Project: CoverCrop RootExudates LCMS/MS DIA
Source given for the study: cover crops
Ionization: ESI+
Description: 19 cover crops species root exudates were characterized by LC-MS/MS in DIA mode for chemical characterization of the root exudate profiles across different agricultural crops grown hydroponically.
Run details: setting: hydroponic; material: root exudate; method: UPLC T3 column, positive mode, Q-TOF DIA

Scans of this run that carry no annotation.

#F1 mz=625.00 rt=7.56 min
VS (>70%) | 134.0602 485.2879
S (30-70%) | 84.9601 152.0698 201.0475 279.0934 341.2084 392.2585 615.3484
M (10-30%) | 300.2702 333.2039 387.1781 486.2926 576.3715

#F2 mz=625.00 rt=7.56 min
VS (>70%) | 134.0603
S (30-70%) | 84.9601 152.0703 201.0470 279.0935 306.2907 485.2886 615.3499
M (10-30%) | 333.2036 341.2093 387.1786 392.2602 438.2251 616.3514

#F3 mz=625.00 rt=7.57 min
VS (>70%) | 134.0603 152.0706 306.2910
S (30-70%) | 485.2885 615.3502
M (10-30%) | 84.9603 201.0472 279.0941 307.2943 329.1762 333.2036 392.2585 438.2241 616.3543

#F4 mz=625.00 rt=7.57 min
VS (>70%) | 134.0601 152.0706 306.2908
S (30-70%) | 615.3498
M (10-30%) | 84.9601 201.0463 236.1432 279.0942 307.2944 333.2052 335.2209 485.2874 616.3531 620.3928

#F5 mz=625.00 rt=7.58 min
VS (>70%) | 134.0603 152.0705 306.2907
S (30-70%) | 615.3492
M (10-30%) | 84.9601 201.0469 236.1439 279.0931 307.2938 616.3525 620.3936
W (<10%) | 135.0642 153.0733 252.1747

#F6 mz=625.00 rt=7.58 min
VS (>70%) | 134.0602 152.0706
S (30-70%) | 306.2907 615.3506
M (10-30%) | 84.9602 201.0466 236.1434 279.0936 307.2938 616.3535 620.3923
W (<10%) | 135.0640 252.1750 469.3303

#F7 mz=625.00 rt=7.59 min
VS (>70%) | 134.0604 152.0707
S (30-70%) | 306.2906
M (10-30%) | 84.9600 201.0468 236.1437 279.0939 615.3499
W (<10%) | 135.0637 252.1739 307.2937 341.2085 351.1561 620.3916

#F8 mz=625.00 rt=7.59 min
VS (>70%) | 134.0602
S (30-70%) | 152.0705
M (10-30%) | 84.9600 201.0471 236.1441 279.0939 306.2905 341.2090 353.1723 601.3723
W (<10%) | 135.0639 252.1757 351.1562 615.3475

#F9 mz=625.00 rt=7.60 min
VS (>70%) | 134.0602
S (30-70%) | 152.0705
M (10-30%) | 84.9597 201.0469 236.1436 279.0933 306.2911 341.2083 353.1726 601.3715
W (<10%) | 351.1559 357.2039 409.1824 619.3829

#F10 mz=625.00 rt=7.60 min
VS (>70%) | 134.0603
S (30-70%) | 152.0703 341.2080 353.1725
M (10-30%) | 84.9599 201.0461 236.1433 279.0932 357.2029 409.1816 601.3714
W (<10%) | 119.0859 373.1973 469.3296

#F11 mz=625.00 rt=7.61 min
VS (>70%) | 134.0602
S (30-70%) | 152.0702 341.2086 353.1725
M (10-30%) | 84.9600 201.0461 236.1431 279.0942 354.1763 357.2034 373.1988 409.1808 601.3729
W (<10%) | 119.0859

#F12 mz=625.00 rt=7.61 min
VS (>70%) | 134.0602 353.1722
S (30-70%) | 152.0700 341.2085 409.1796
M (10-30%) | 84.9596 201.0476 236.1432 279.0942 333.2050 345.2036 354.1757 357.2028 373.1989

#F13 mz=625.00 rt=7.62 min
VS (>70%) | 134.0604 353.1725
S (30-70%) | 84.9601 152.0699 201.0471 279.0938 341.2086 345.2037 373.1977 409.1793
M (10-30%) | 236.1427 312.2679 357.2032 397.1850

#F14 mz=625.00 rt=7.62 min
VS (>70%) | 134.0601 353.1735
S (30-70%) | 84.9601 152.0697 201.0471 279.0934 333.2047 341.2083 345.2033 357.2030 373.1976 397.1840 409.1795
M (10-30%) | 351.2081

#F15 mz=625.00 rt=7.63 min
VS (>70%) | 84.9602 134.0607 279.0939 345.2028 353.1725 373.1993 397.1831 409.1805
S (30-70%) | 152.0692 201.0469 341.2079 351.2065 357.2039 453.2361

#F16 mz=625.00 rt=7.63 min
VS (>70%) | 84.9600 201.0467 279.0938 357.2039 373.1981 397.1837
S (30-70%) | 134.0602 152.0695 266.1904 345.2043 351.2052 409.1797 453.2375 611.3040

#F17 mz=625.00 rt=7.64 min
VS (>70%) | 84.9599 201.0467 266.1904 279.0936 357.2032 373.1982 397.1846 611.3055
S (30-70%) | 134.0611 152.0695 333.2054 345.2028 351.2054 453.2365

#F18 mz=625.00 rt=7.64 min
VS (>70%) | 266.1908 357.2036
S (30-70%) | 84.9601 134.0605 152.0699 201.0466 279.0949 333.2052 351.2068 359.2178 373.1980 397.1838 453.2361 611.3042

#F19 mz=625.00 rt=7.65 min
VS (>70%) | 357.2037
S (30-70%) | 84.9599 134.0609 152.0697 201.0465 266.1902 279.0936 359.2196 373.1986 397.1842 611.3021
M (10-30%) | 91.0545 333.2050 453.2343

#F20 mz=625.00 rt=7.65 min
VS (>70%) | 357.2030
S (30-70%) | 84.9599 201.0465 266.1899 279.0935 359.2193 373.1979 397.1827 425.1776 611.3032
M (10-30%) | 134.0602 152.0701 222.1284 333.2039

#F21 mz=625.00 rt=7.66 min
VS (>70%) | 357.2039 425.1784
S (30-70%) | 84.9598 201.0470 266.1906 279.0934 373.1980 397.1841
M (10-30%) | 134.0602 222.1288 341.1726 355.1882 358.2069 359.2178

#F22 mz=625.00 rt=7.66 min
VS (>70%) | 357.2037 425.1785
S (30-70%) | 84.9598 266.1909 279.0943 373.1981 397.1830
M (10-30%) | 134.0605 201.0467 222.1282 341.1700 355.1887 358.2066 426.1821

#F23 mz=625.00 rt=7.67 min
VS (>70%) | 425.1779
S (30-70%) | 357.2037
M (10-30%) | 84.9598 201.0470 222.1273 266.1906 268.2054 279.0937 355.1878 358.2073 373.1987 397.1830 426.1812 536.3199

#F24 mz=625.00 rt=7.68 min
VS (>70%) | 425.1780
S (30-70%) | 357.2034
M (10-30%) | 84.9599 201.0473 222.1284 266.1901 268.2063 279.0941 341.2069 355.1875 358.2071 373.1985 397.1827 426.1816

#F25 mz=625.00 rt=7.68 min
VS (>70%) | 425.1785
S (30-70%) | 341.2091 357.2035
M (10-30%) | 84.9602 152.0681 201.0470 222.1282 268.2060 279.0941 355.1882 358.2076 373.1983 397.1841 426.1812

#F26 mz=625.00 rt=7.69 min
VS (>70%) | 341.2087 425.1782
S (30-70%) | 329.1364 357.2032 373.1967
M (10-30%) | 84.9597 152.0682 201.0466 222.1280 279.0938 342.2117 355.1873 397.1835 426.1827

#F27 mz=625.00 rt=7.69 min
VS (>70%) | 329.1360 341.2090
S (30-70%) | 357.2033 425.1783
M (10-30%) | 84.9601 105.0339 201.0471 222.1279 245.1906 330.1401 342.2127 372.2423 373.1972 397.1830

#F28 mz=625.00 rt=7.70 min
VS (>70%) | 329.1358
S (30-70%) | 341.2085
M (10-30%) | 105.0336 330.1392
W (<10%) | 77.0388 201.0474 222.1279 245.1901 342.2121 357.2017 372.2428 373.1970 397.1835 425.1776

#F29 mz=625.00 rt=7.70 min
VS (>70%) | 329.1367
M (10-30%) | 105.0339 330.1397 341.2088
W (<10%) | 77.0389 128.0623 141.0702 152.0652 154.0773 169.1012 245.1905 329.3200 372.2433 373.1985

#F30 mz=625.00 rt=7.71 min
VS (>70%) | 329.1367
M (10-30%) | 105.0337 330.1391 341.2083
W (<10%) | 77.0388 128.0619 141.0701 152.0638 153.0699 154.0773 169.1013 173.0581 215.1069 329.3194

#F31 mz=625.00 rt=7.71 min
VS (>70%) | 329.1358
M (10-30%) | 105.0338 330.1397
W (<10%) | 77.0389 128.0621 141.0702 143.0855 152.0632 153.0697 154.0774 169.1010 173.0578 215.1068 341.2087

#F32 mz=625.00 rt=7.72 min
VS (>70%) | 329.1360
M (10-30%) | 105.0339 330.1383
W (<10%) | 77.0390 115.0543 128.0622 129.0693 141.0701 152.0628 153.0698 154.0776 169.1014 173.0576 215.1069

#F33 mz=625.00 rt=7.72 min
VS (>70%) | 329.1366
M (10-30%) | 105.0337 330.1394
W (<10%) | 77.0389 115.0542 128.0621 129.0693 141.0701 152.0625 153.0695 154.0774 169.1010 173.0577 215.1070

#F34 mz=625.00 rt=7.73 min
VS (>70%) | 329.1359
M (10-30%) | 105.0338 330.1410
W (<10%) | 77.0390 115.0543 128.0622 129.0693 141.0700 152.0629 153.0696 154.0775 169.1012 173.0577 215.1068

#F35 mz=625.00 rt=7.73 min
VS (>70%) | 329.1354
M (10-30%) | 105.0338 330.1383
W (<10%) | 77.0389 128.0623 129.0694 141.0702 152.0630 153.0696 154.0775 169.1012 173.0580 215.1067 398.2419

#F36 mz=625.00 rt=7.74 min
VS (>70%) | 329.1360
M (10-30%) | 105.0338 330.1393
W (<10%) | 77.0390 128.0620 141.0700 152.0633 153.0697 154.0774 169.1012 173.0578 215.1070 398.2408 425.1786

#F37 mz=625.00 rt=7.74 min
VS (>70%) | 329.1371
S (30-70%) | 105.0338
M (10-30%) | 330.1399 357.2037
W (<10%) | 77.0391 128.0622 141.0703 152.0636 153.0697 154.0777 169.1013 173.0580 215.1071 398.2413

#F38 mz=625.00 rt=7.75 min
VS (>70%) | 329.1359
M (10-30%) | 105.0336 330.1392 357.2030
W (<10%) | 77.0387 128.0620 141.0696 152.0650 153.0694 154.0772 169.1011 173.0579 215.1065 399.1983

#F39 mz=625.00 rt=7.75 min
VS (>70%) | 329.1359
S (30-70%) | 357.2032
M (10-30%) | 105.0337 330.1393
W (<10%) | 77.0387 128.0621 141.0700 152.0668 154.0771 169.1012 358.2061 373.1930 399.1983 425.1778

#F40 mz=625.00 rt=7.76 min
VS (>70%) | 329.1358 357.2031
M (10-30%) | 105.0337 152.0675 330.1395 358.2068 373.1959 399.1992 425.1776
W (<10%) | 84.9599 169.1009 201.0461 279.0936 302.3051

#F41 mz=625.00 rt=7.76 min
VS (>70%) | 357.2034
S (30-70%) | 329.1358 425.1781
M (10-30%) | 84.9599 105.0340 152.0685 201.0463 279.0938 302.3050 313.1428 330.1399 358.2072 373.1944 399.1982

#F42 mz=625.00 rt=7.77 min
VS (>70%) | 357.2033
S (30-70%) | 302.3052 329.1361 425.1776
M (10-30%) | 84.9598 134.0603 152.0691 201.0467 279.0943 313.1418 335.2188 358.2070 373.1956 399.1981

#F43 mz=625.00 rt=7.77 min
VS (>70%) | 302.3056 357.2035 425.1785
S (30-70%) | 313.1420 329.1367 335.2196 373.1979
M (10-30%) | 84.9598 134.0608 152.0690 201.0467 279.0941 358.2071 495.2721

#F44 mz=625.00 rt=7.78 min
VS (>70%) | 302.3054 357.2035 425.1786
S (30-70%) | 84.9599 201.0468 279.0941 313.1414 329.1368 335.2192 373.1974 495.2725
M (10-30%) | 91.0545 134.0599 152.0678

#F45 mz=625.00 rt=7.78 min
VS (>70%) | 302.3055 329.1361 357.2031 425.1784
S (30-70%) | 84.9600 134.0608 152.0679 201.0468 279.0943 313.1415 335.2197 373.1975 495.2726
M (10-30%) | 194.1539

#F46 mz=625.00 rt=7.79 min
VS (>70%) | 329.1360
M (10-30%) | 84.9598 105.0333 152.0662 194.1538 201.0470 279.0936 302.3047 313.1414 330.1382 335.2207 357.2033 373.1976 425.1786

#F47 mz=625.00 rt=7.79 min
VS (>70%) | 329.1362
M (10-30%) | 84.9600 105.0337 155.0857 194.1540 279.0937 330.1396 335.2210
W (<10%) | 129.0694 153.0703 201.0467 313.1429 357.2028 373.1985

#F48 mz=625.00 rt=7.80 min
VS (>70%) | 329.1360
M (10-30%) | 105.0337 155.0854 330.1393
W (<10%) | 77.0386 84.9598 128.0617 129.0696 152.0662 153.0700 194.1541 201.0468 258.2797 341.2080

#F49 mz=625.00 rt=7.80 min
VS (>70%) | 329.1364
M (10-30%) | 105.0339 155.0856 330.1399 341.2083
W (<10%) | 77.0389 84.9601 115.0540 128.0622 129.0698 152.0647 153.0697 157.1010 183.0810

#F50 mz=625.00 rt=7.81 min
VS (>70%) | 329.1368
M (10-30%) | 77.0387 105.0336 155.0855 330.1401 341.2093
W (<10%) | 84.9600 91.0541 115.0544 128.0623 129.0698 153.0699 157.1009 183.0806

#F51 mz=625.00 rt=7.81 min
VS (>70%) | 329.1360
M (10-30%) | 105.0338 155.0855 330.1396 341.2086
W (<10%) | 77.0388 115.0544 128.0620 129.0695 153.0699 157.1008 183.0806 342.2119 425.1776

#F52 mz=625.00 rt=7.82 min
VS (>70%) | 329.1360
S (30-70%) | 341.2086
M (10-30%) | 105.0338 155.0856 330.1393 425.1785
W (<10%) | 77.0389 115.0544 128.0616 129.0695 153.0699 245.1906 289.1144 342.2119

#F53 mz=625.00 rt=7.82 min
VS (>70%) | 329.1363
S (30-70%) | 341.2088
M (10-30%) | 105.0339 155.0856 289.1149 295.1313 330.1393 333.2054 342.2119 425.1783
W (<10%) | 128.0622 129.0691 153.0701 245.1905

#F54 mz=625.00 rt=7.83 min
VS (>70%) | 329.1361 341.2086
S (30-70%) | 289.1147 333.2061 425.1777
M (10-30%) | 105.0339 155.0856 245.1902 279.0942 295.1316 330.1402 342.2126 343.1888 567.2737

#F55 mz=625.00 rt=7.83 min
VS (>70%) | 289.1149 329.1364 341.2088
S (30-70%) | 295.1315 333.2054 343.1891 425.1785
M (10-30%) | 84.9599 105.0340 201.0465 279.0935 330.1387 342.2124 567.2739

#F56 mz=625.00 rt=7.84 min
VS (>70%) | 289.1150 333.2062 341.2084
S (30-70%) | 295.1321 329.1364 343.1881 425.1784 567.2740
M (10-30%) | 84.9600 134.0600 201.0468 273.1382 279.0947 334.2088

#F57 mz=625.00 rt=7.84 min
VS (>70%) | 289.1147 295.1317 333.2060
S (30-70%) | 329.1357 341.2094 343.1881 425.1783 567.2745
M (10-30%) | 84.9599 134.0601 201.0464 273.1380 279.0937 334.2095

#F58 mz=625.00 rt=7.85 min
VS (>70%) | 289.1144 333.2053
S (30-70%) | 295.1310 329.1358 567.2743
M (10-30%) | 84.9599 134.0605 152.0687 201.0465 273.1375 279.0943 341.2098 343.1880 425.1779

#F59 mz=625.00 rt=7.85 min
VS (>70%) | 289.1149 329.1361
S (30-70%) | 295.1317 315.1951 333.2057
M (10-30%) | 84.9598 134.0603 152.0675 155.0855 201.0470 279.0937 330.1391 337.1773 567.2731

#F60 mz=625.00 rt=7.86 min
VS (>70%) | 329.1361
S (30-70%) | 289.1148 315.1956
M (10-30%) | 129.0694 134.0606 152.0671 153.0698 155.0853 159.0443 295.1320 330.1397 333.2045 337.1773 567.2740

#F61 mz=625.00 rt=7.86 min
VS (>70%) | 329.1362
S (30-70%) | 315.1955
M (10-30%) | 105.0334 128.0619 129.0694 134.0599 153.0697 155.0856 159.0441 289.1150 295.1321 316.1988 330.1392 337.1767

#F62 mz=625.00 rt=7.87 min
VS (>70%) | 329.1363
S (30-70%) | 315.1959
M (10-30%) | 105.0342 128.0618 129.0696 134.0601 153.0701 155.0858 159.0441 289.1148 295.1312 316.1996 330.1401 337.1771

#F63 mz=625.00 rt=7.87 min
VS (>70%) | 329.1364
S (30-70%) | 315.1960
M (10-30%) | 134.0608 152.0668 153.0699 155.0859 159.0442 316.1997 330.1402 337.1775
W (<10%) | 105.0337 128.0622 129.0695 289.1150

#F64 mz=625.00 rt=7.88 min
VS (>70%) | 329.1360
S (30-70%) | 315.1954
M (10-30%) | 128.0622 134.0604 152.0671 153.0697 155.0855 159.0440 316.1988 330.1393 337.1771
W (<10%) | 105.0340 289.1146 295.1318

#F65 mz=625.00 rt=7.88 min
VS (>70%) | 329.1364
S (30-70%) | 134.0603 315.1957
M (10-30%) | 105.0337 152.0682 153.0700 155.0859 159.0439 289.1156 316.1994 330.1406 337.1776 409.1836
W (<10%) | 295.1324

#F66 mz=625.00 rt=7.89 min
VS (>70%) | 134.0603 329.1368
S (30-70%) | 315.1956 409.1836
M (10-30%) | 84.9600 152.0694 153.0704 155.0857 159.0439 201.0477 289.1146 330.1392 335.2189 337.1776

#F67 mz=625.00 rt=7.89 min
VS (>70%) | 134.0602 409.1836
S (30-70%) | 152.0698 315.1955 329.1368
M (10-30%) | 84.9602 155.0860 201.0467 279.0937 289.1146 335.2196 337.1782 399.1961 410.1874

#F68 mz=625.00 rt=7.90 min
VS (>70%) | 409.1828
S (30-70%) | 134.0602
M (10-30%) | 152.0699 315.1947 329.1366 335.2189 410.1866
W (<10%) | 84.9597 201.0463 203.1070 263.1284 279.0932 287.1654 289.1145

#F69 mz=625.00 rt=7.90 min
VS (>70%) | 409.1831
S (30-70%) | 134.0603
M (10-30%) | 152.0700 335.2197 410.1865
W (<10%) | 84.9600 201.0463 203.1072 236.1432 263.1290 279.0939 287.1638 289.1154 329.1360

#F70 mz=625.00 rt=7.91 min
VS (>70%) | 409.1830
M (10-30%) | 134.0602 335.2198 410.1867
W (<10%) | 84.9602 152.0697 175.1118 201.0472 203.1065 221.1206 236.1437 263.1279 279.0933 563.3768

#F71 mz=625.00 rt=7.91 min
VS (>70%) | 409.1830
M (10-30%) | 134.0602 335.2195 410.1865
W (<10%) | 84.9595 152.0695 201.0465 203.1066 221.1195 236.1432 263.1302 279.0931 425.1750 563.3749

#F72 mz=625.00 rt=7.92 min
VS (>70%) | 409.1832
M (10-30%) | 84.9603 134.0601 201.0466 236.1428 279.0934 335.2204 410.1869
W (<10%) | 152.0696 203.1066 263.1276 331.1907 425.1779 563.3754

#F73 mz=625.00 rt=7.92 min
VS (>70%) | 409.1835
M (10-30%) | 84.9599 134.0606 152.0697 201.0468 236.1436 242.1552 279.0932 331.1901 335.2209 410.1871 563.3774
W (<10%) | 236.2005 425.1761

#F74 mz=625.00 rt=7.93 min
VS (>70%) | 409.1836
M (10-30%) | 84.9598 134.0600 152.0697 201.0468 236.1436 236.2020 242.1550 279.0935 329.1372 331.1906 335.2195 410.1866 563.3767

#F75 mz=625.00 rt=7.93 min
VS (>70%) | 409.1835
S (30-70%) | 242.1546
M (10-30%) | 84.9601 152.0704 200.1078 201.0471 279.0938 335.2189 410.1876 563.3753
W (<10%) | 134.0603 236.1434 236.2012 329.1358

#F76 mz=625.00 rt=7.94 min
VS (>70%) | 409.1835
S (30-70%) | 242.1547
M (10-30%) | 200.1075 410.1870 563.3766
W (<10%) | 84.9600 134.0604 152.0694 201.0468 203.1066 243.1596 279.0935 329.1373 497.2935

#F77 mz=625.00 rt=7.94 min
VS (>70%) | 409.1834
M (10-30%) | 242.1545 410.1867
W (<10%) | 84.9600 152.0695 200.1075 201.0470 203.1068 243.1570 263.1283 279.0933 353.1733 497.2885 563.3765

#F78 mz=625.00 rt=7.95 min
VS (>70%) | 409.1833
M (10-30%) | 242.1543 410.1868
W (<10%) | 84.9599 175.1116 200.1074 201.0473 203.1066 243.1586 263.1279 279.0938 353.1725 411.1924 563.3763

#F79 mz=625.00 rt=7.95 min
VS (>70%) | 409.1834
M (10-30%) | 242.1544 410.1869
W (<10%) | 84.9598 200.1068 201.0467 203.1068 263.1282 279.0933 313.1420 335.2198 353.1725 411.1956 563.3755

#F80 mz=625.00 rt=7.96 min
VS (>70%) | 409.1831
M (10-30%) | 242.1544 353.1719 410.1861 411.1973 563.3755
W (<10%) | 84.9601 200.1074 201.0466 203.1066 263.1281 279.0935 313.1414 335.2192

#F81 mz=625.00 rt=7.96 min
VS (>70%) | 409.1832 411.1985
M (10-30%) | 84.9602 201.0469 242.1543 353.1729 410.1866 412.2017 563.3762
W (<10%) | 203.1064 279.0938 313.1411 335.2193 401.1985

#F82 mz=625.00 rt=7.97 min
VS (>70%) | 411.1990
M (10-30%) | 409.1835 412.2026
W (<10%) | 84.9603 177.1271 201.0465 205.1226 242.1550 265.1448 279.0939 353.1751 401.1980 410.1873 563.3769

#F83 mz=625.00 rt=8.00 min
VS (>70%) | 411.1995
M (10-30%) | 412.2029 437.1938
W (<10%) | 84.9599 119.0861 177.1277 205.1227 265.1447 279.0943 409.1837 411.4047 413.2054 438.1973 563.3766

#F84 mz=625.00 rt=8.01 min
VS (>70%) | 411.1992
M (10-30%) | 409.1833 412.2027 437.1938
W (<10%) | 84.9600 119.0859 177.1275 198.1859 205.1225 265.1448 279.0947 411.4046 413.2047 438.1973

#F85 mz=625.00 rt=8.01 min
VS (>70%) | 411.1992
M (10-30%) | 409.1839 412.2027 437.1940
W (<10%) | 84.9600 119.0857 177.1276 205.1225 265.1448 279.0942 410.1873 411.4044 413.2051 438.1973

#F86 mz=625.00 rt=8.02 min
VS (>70%) | 411.1991
M (10-30%) | 409.1834 412.2025 437.1935
W (<10%) | 84.9600 119.0855 177.1269 205.1228 265.1445 315.1938 410.1868 411.4043 413.2050 438.1966

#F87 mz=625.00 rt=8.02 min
VS (>70%) | 411.1992
M (10-30%) | 409.1834 412.2022
W (<10%) | 119.0856 177.1270 201.0468 205.1225 265.1442 279.0932 315.1921 410.1863 411.4042 413.2042 437.1935

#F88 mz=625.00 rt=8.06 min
VS (>70%) | 411.1992
M (10-30%) | 341.2088 412.2025
W (<10%) | 84.9601 177.1273 201.0473 205.1228 236.1438 265.1437 279.0946 335.2191 342.2122 411.4043 413.2050

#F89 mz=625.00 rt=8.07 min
VS (>70%) | 411.1992
M (10-30%) | 341.2088 412.2029
W (<10%) | 84.9599 177.1271 201.0473 205.1229 236.1432 265.1445 268.2644 279.0945 335.2190 342.2125 411.4048

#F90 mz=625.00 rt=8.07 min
VS (>70%) | 411.1990
M (10-30%) | 341.2091 412.2027
W (<10%) | 84.9601 177.1272 201.0469 205.1227 236.1438 265.1444 268.2637 279.0945 342.2126 411.4042 413.2052

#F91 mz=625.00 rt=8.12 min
VS (>70%) | 411.1992
M (10-30%) | 84.9600 279.0938 409.1840 412.2031
W (<10%) | 134.0602 152.0683 191.1067 201.0474 236.2019 291.1939 335.2201 357.2021 415.1736
